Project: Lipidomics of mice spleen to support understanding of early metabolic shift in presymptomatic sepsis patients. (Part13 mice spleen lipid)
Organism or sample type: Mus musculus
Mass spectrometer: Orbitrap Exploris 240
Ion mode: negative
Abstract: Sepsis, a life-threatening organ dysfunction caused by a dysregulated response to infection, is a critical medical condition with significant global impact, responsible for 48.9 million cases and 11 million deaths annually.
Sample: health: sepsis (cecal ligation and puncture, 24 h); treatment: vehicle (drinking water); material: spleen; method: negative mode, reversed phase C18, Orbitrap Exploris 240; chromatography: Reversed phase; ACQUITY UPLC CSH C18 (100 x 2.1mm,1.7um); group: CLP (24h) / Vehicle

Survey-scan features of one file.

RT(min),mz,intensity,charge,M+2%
21.07,696.860,1.5e5,-,-
21.08,322.904,1.6e5,-,-
21.10,644.850,1.6e5,-,-
21.18,576.863,1.7e5,1,-
21.21,424.911,1.4e5,1,-
21.22,508.876,2.1e5,-,-
21.37,638.834,1.5e5,-,-
21.50,205.988,1.1e6,-,-
21.50,239.949,9.1e5,-,-
21.50,225.897,4.5e5,-,-
21.50,231.932,3.2e5,-,-
21.50,361.889,2.6e5,-,-
21.50,365.884,2.6e5,-,-
21.50,241.946,2.6e5,-,-
21.50,420.841,1.9e5,-,-
21.50,227.894,1.8e5,-,-
21.50,390.871,1.7e5,-,-
